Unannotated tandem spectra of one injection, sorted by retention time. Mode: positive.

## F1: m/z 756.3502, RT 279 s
712.4073 : 15.8; 712.3589 : 100.0; 712.3270 : 18.0; 653.3015 : 22.3; 653.2684 : 30.2; 427.0988 : 3.3; 323.1308 : 8.5; 291.1082 : 3.4; 263.1041 : 5.8; 137.0630 : 3.7

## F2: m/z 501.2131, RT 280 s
399.1405 : 47.1; 367.1134 : 33.9; 353.0995 : 18.4; 339.1213 : 22.9; 337.0718 : 21.6; 307.1005 : 36.7; 279.1014 : 35.0; 245.0801 : 100.0; 233.0814 : 23.0; 167.0682 : 38.9

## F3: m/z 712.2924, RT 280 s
695.2273 : 15.3; 413.1224 : 100.0; 385.1367 : 28.4; 381.0912 : 38.1; 367.1151 : 22.2; 353.1067 : 17.7; 349.0720 : 62.2; 321.0667 : 15.6; 277.0900 : 19.3; 265.0930 : 18.8

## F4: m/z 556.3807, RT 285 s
547.8608 : 100.0; 539.8368 : 19.0; 539.3451 : 42.6; 213.1589 : 23.8; 212.1420 : 23.8; 185.1256 : 16.7; 129.1010 : 18.5; 119.0798 : 13.4; 86.0963 : 45.2; 72.0857 : 10.4

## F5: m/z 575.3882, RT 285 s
575.3900 : 100.0; 411.2886 : 4.5; 383.2977 : 4.3; 312.2221 : 17.5; 213.1615 : 16.0; 199.1408 : 4.7; 185.1631 : 12.0; 171.1490 : 21.6; 120.0799 : 9.6; 86.0985 : 8.2

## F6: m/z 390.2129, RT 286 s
373.1857 : 100.0; 227.1338 : 5.5; 173.0788 : 42.5; 155.0710 : 21.5; 133.0622 : 4.2; 111.0461 : 15.8; 101.0601 : 6.0; 83.0538 : 7.5; 81.0707 : 4.1

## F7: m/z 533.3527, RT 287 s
533.3524 : 100.0; 524.3519 : 25.6; 523.3636 : 25.6; 517.2389 : 31.8; 510.3356 : 25.2; 213.1619 : 30.6; 193.1290 : 34.9; 185.1246 : 22.8; 173.0836 : 22.0; 86.0968 : 36.3

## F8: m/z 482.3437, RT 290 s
482.3460 : 82.7; 383.3019 : 100.0; 355.2997 : 60.8; 266.1791 : 8.8; 231.1437 : 24.5; 100.0518 : 10.8; 93.0682 : 5.2; 85.0376 : 19.8; 84.0821 : 4.9; 84.0781 : 27.1

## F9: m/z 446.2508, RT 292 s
383.0788 : 21.9; 247.1449 : 17.6; 195.1203 : 31.3; 163.0756 : 100.0; 79.0586 : 49.7

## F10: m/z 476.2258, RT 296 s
339.1256 : 100.0; 321.1190 : 20.8; 307.1088 : 30.6; 307.0954 : 88.2; 307.0771 : 34.0; 263.0678 : 18.9; 179.0691 : 38.7; 161.0576 : 32.0; 137.0605 : 31.8; 133.0670 : 20.1

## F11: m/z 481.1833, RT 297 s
481.1803 : 100.0; 463.1794 : 3.9; 344.1391 : 2.5; 344.1167 : 3.4; 312.0903 : 14.5; 311.0925 : 6.4; 285.0702 : 3.1; 283.1003 : 2.3; 179.0695 : 4.3; 131.0501 : 2.1

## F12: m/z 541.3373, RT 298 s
508.1058 : 100.0; 197.1291 : 20.8; 86.0965 : 75.5

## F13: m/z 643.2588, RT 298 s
643.2518 : 100.0; 539.2125 : 4.4; 488.1455 : 2.8; 453.1689 : 4.5; 385.1403 : 15.8; 367.1456 : 10.9; 332.2231 : 4.6; 281.1054 : 5.3; 281.0933 : 2.8; 121.0652 : 4.2

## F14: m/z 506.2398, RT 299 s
506.2431 : 20.0; 489.2589 : 19.6; 369.1324 : 100.0; 337.1200 : 20.4; 337.1055 : 97.5; 207.0622 : 94.2; 179.0697 : 16.3; 162.0655 : 31.1; 148.0512 : 39.2; 133.0650 : 15.4

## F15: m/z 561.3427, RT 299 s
543.1627 : 62.0; 336.0988 : 73.2; 283.1406 : 67.1; 279.1040 : 88.9; 244.1631 : 62.4; 226.1555 : 100.0; 193.0994 : 73.9; 179.0665 : 71.2; 149.0290 : 64.9; 86.0986 : 61.7

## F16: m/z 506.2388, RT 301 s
443.2237 : 11.8; 369.1433 : 13.5; 369.1221 : 18.8; 337.1062 : 100.0; 207.0659 : 41.3; 179.0691 : 56.1; 163.0809 : 13.4; 151.0757 : 13.8; 148.0553 : 17.9; 147.0411 : 17.0

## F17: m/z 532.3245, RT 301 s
149.0237 : 52.6; 133.0978 : 24.9; 86.0984 : 100.0

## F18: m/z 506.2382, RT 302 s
471.3078 : 15.0; 369.1327 : 59.9; 337.1066 : 100.0; 207.0640 : 74.5; 179.0704 : 44.0; 164.0829 : 13.3; 164.0583 : 15.5; 148.0535 : 26.3; 147.0425 : 16.8; 135.0796 : 15.1

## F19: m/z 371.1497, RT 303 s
355.0674 : 30.0; 281.0549 : 15.1; 266.9990 : 100.0; 251.0964 : 14.4; 250.9655 : 52.1; 249.0003 : 10.8; 175.0419 : 12.0; 133.0123 : 19.7; 129.0577 : 10.3; 73.0478 : 53.1

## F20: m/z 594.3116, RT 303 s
594.3114 : 100.0; 485.2241 : 9.4; 463.2031 : 4.6; 377.1784 : 18.7; 205.1078 : 6.1; 173.0835 : 9.8; 155.0674 : 14.0; 73.0483 : 2.7; 69.0373 : 4.4; 46.0673 : 13.3

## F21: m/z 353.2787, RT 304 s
291.1978 : 74.2; 235.1134 : 100.0; 147.0431 : 26.4; 115.0529 : 70.0; 110.0662 : 22.8; 46.0730 : 14.8

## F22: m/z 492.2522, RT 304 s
383.1435 : 32.2; 351.1299 : 40.8; 323.1277 : 26.1; 291.1092 : 17.2; 259.0908 : 11.8; 193.0877 : 100.0; 163.0751 : 36.1; 161.0599 : 45.0; 133.0635 : 14.7; 131.0502 : 18.8

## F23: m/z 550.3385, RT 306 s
550.3314 : 100.0; 533.3123 : 34.2; 515.3196 : 25.2; 515.2908 : 25.2; 497.3474 : 8.3; 455.3257 : 7.9; 221.0877 : 22.0; 185.1292 : 5.0; 155.0685 : 9.2

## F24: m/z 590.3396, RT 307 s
590.3345 : 100.0; 386.1217 : 25.9; 312.2257 : 17.5; 279.0956 : 5.5; 250.1740 : 15.6; 199.1419 : 32.5; 173.0806 : 13.0; 163.0754 : 8.4; 72.0820 : 8.4

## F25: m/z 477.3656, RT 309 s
307.1039 : 3.8; 250.1785 : 100.0; 195.1174 : 9.2; 171.1194 : 5.7; 159.1173 : 11.1

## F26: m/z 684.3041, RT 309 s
455.2059 : 54.6; 430.0931 : 17.0; 429.0822 : 78.5; 385.1308 : 92.4; 355.1215 : 67.5; 355.0714 : 67.5; 353.1410 : 61.6; 341.0207 : 100.0; 323.0746 : 14.7; 267.0009 : 26.8

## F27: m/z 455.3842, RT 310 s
353.1457 : 27.6; 228.1976 : 100.0; 211.1675 : 37.8; 193.1583 : 14.1; 175.1475 : 19.4; 109.1009 : 14.2; 105.0735 : 5.8; 97.1035 : 5.6; 95.0872 : 12.1; 81.0733 : 6.1

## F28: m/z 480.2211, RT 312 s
329.1210 : 7.7; 329.1032 : 58.9; 297.0785 : 100.0; 205.0528 : 16.3; 179.0734 : 19.0; 162.0653 : 7.2; 130.0440 : 3.2

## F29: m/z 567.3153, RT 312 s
567.3164 : 100.0; 559.3477 : 9.4; 559.3135 : 4.7; 550.3663 : 12.3; 549.3313 : 9.2; 410.1653 : 13.3; 381.7357 : 10.3; 325.1715 : 2.4; 86.0985 : 2.4

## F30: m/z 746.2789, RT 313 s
746.2743 : 100.0; 711.2673 : 15.4; 355.1207 : 20.0; 341.1549 : 10.7; 323.1090 : 10.4; 309.2141 : 37.3; 291.1006 : 23.0; 177.0529 : 28.1; 161.0599 : 18.3; 147.0445 : 26.8

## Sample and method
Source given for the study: unidentified soil organisms
Acquired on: TripleTOF 5600
Material: soil
Method: positive mode, TripleTOF 5600
Dataset: Nitrogen deposition soil samples
